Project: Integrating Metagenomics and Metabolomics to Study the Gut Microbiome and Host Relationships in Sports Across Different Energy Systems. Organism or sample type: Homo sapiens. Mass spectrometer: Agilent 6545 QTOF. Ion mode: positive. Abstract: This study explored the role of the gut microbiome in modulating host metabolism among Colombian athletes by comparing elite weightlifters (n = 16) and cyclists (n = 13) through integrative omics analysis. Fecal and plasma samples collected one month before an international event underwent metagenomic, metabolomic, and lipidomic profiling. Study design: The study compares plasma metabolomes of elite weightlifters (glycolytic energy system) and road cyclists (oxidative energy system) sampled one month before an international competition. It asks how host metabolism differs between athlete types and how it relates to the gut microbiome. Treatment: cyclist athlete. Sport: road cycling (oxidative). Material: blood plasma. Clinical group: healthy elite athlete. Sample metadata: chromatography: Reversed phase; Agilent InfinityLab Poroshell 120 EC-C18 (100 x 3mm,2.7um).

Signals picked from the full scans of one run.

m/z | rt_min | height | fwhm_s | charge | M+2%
746.598 | 15.14 | 6.8e3 | 70 | 1 | -
781.617 | 15.14 | 6.2e3 | 30 | - | -
821.530 | 15.14 | 5.0e3 | 61 | - | -
706.539 | 15.14 | 5.0e3 | 46 | - | -
263.237 | 15.14 | 4.3e3 | 5 | - | -
778.574 | 15.14 | 3.8e3 | 52 | - | -
724.528 | 15.14 | 3.6e3 | 49 | - | -
147.081 | 15.14 | 3.2e3 | 8 | - | -
822.599 | 15.14 | 3.1e3 | 38 | 1 | -
767.536 | 15.14 | 2.7e3 | 13 | - | -
493.389 | 15.14 | 2.7e3 | 22 | - | -
449.362 | 15.14 | 2.3e3 | 9 | - | -
779.603 | 15.14 | 2.3e3 | 27 | - | -
773.653 | 15.14 | 2.0e3 | 24 | - | -
575.467 | 15.14 | 2.0e3 | 13 | - | -
823.637 | 15.14 | 2.0e3 | 28 | - | -
281.052 | 15.14 | 1.8e3 | 12 | - | -
728.520 | 15.14 | 1.7e3 | 9 | - | -
149.059 | 15.14 | 1.7e3 | 15 | - | -
842.604 | 15.14 | 1.5e3 | 6 | - | -
585.476 | 15.14 | 1.5e3 | 7 | - | -
741.602 | 15.14 | 1.3e3 | 10 | - | -
846.537 | 15.16 | 5.1e3 | 55 | 1 | -
820.585 | 15.16 | 4.3e3 | 13 | 1 | -
819.609 | 15.16 | 4.1e3 | 59 | - | -
337.201 | 15.16 | 3.6e3 | 4 | - | -
620.495 | 15.16 | 3.1e3 | 17 | - | -
228.269 | 15.16 | 2.7e3 | 45 | - | -
775.601 | 15.16 | 2.3e3 | 36 | - | -
818.641 | 15.16 | 2.2e3 | 12 | - | -
727.610 | 15.16 | 2.1e3 | 8 | - | -
816.632 | 15.16 | 2.1e3 | 17 | - | -
537.414 | 15.16 | 1.7e3 | 11 | - | -
105.069 | 15.16 | 1.7e3 | 11 | - | -
347.280 | 15.17 | 3.3e3 | 4 | - | -
452.395 | 15.17 | 2.7e3 | 12 | - | -
239.149 | 15.17 | 2.3e3 | 9 | - | -
770.515 | 15.17 | 2.2e3 | 30 | - | -
830.693 | 15.17 | 2.0e3 | 51 | - | -
789.666 | 15.17 | 2.0e3 | 9 | - | -
541.451 | 15.17 | 1.7e3 | 8 | - | -
149.036 | 15.17 | 1.6e3 | 15 | - | -
849.626 | 15.17 | 1.5e3 | 7 | - | -
948.487 | 15.17 | 1.5e3 | 20 | - | -
104.107 | 15.17 | 1.4e3 | 8 | - | -
728.566 | 15.19 | 2.8e3 | 31 | - | -
827.560 | 15.19 | 1.9e3 | 15 | - | -
913.528 | 15.19 | 1.7e3 | 14 | - | -
509.461 | 15.19 | 1.6e3 | 4 | - | -
212.202 | 15.19 | 1.5e3 | 7 | - | -
283.176 | 15.19 | 1.4e3 | 9 | - | -
705.527 | 15.21 | 3.2e3 | 35 | - | -
706.635 | 15.21 | 1.9e3 | 7 | - | -
720.589 | 15.21 | 1.7e3 | 11 | - | -
899.471 | 15.21 | 1.6e3 | 8 | - | -
716.558 | 15.22 | 5.3e3 | 13 | - | -
700.527 | 15.22 | 2.0e3 | 61 | - | -
524.371 | 15.22 | 1.9e3 | 7 | - | -
372.243 | 15.22 | 1.4e3 | 8 | - | -
931.498 | 15.22 | 1.2e3 | 9 | - | -
496.422 | 15.24 | 4.1e3 | 13 | - | -
508.458 | 15.24 | 3.0e3 | 17 | - | -
854.586 | 15.24 | 2.1e3 | 6 | - | -
924.484 | 15.24 | 1.5e3 | 16 | - | -
283.264 | 15.24 | 1.5e3 | 15 | - | -
672.528 | 15.26 | 3.7e3 | 7 | 1 | -
863.512 | 15.26 | 2.1e3 | 54 | - | -
398.234 | 15.26 | 1.5e3 | 9 | - | -
722.546 | 15.26 | 1.5e3 | 6 | - | -
849.654 | 15.26 | 1.4e3 | 9 | - | -
865.506 | 15.26 | 1.3e3 | 10 | - | -
745.557 | 15.27 | 3.4e3 | 5 | - | -
838.218 | 15.27 | 2.5e3 | 58 | - | -
464.431 | 15.27 | 2.5e3 | 14 | - | -
841.457 | 15.27 | 2.2e3 | 44 | - | -
779.571 | 15.27 | 1.5e3 | 22 | - | -
885.504 | 15.27 | 1.3e3 | 14 | - | -
264.269 | 15.29 | 4.7e3 | 32 | - | -
195.123 | 15.29 | 2.6e3 | 15 | - | -
447.405 | 15.29 | 2.1e3 | 13 | - | -
771.528 | 15.29 | 1.6e3 | 13 | - | -
840.636 | 15.29 | 1.6e3 | 20 | - | -
772.697 | 15.29 | 1.4e3 | 6 | - | -
628.500 | 15.31 | 4.3e3 | 7 | - | -
535.399 | 15.31 | 2.6e3 | 4 | - | -
310.312 | 15.31 | 1.6e3 | 6 | - | -
425.362 | 15.31 | 1.6e3 | 5 | - | -
185.078 | 15.32 | 4.3e3 | 79 | - | -
521.423 | 15.32 | 2.2e3 | 9 | - | -
872.551 | 15.32 | 2.0e3 | 88 | - | -
826.587 | 15.32 | 1.6e3 | 7 | - | -
656.496 | 15.32 | 1.4e3 | 6 | - | -
813.041 | 15.32 | 1.3e3 | 11 | - | -
391.343 | 15.32 | 1.2e3 | 6 | - | -
600.483 | 15.34 | 5.3e3 | 5 | - | -
380.251 | 15.34 | 2.1e3 | 14 | - | -
561.487 | 15.34 | 1.6e3 | 9 | - | -
879.703 | 15.34 | 1.6e3 | 6 | - | -
612.469 | 15.34 | 1.4e3 | 9 | - | -
149.046 | 15.34 | 1.1e3 | 5 | - | -
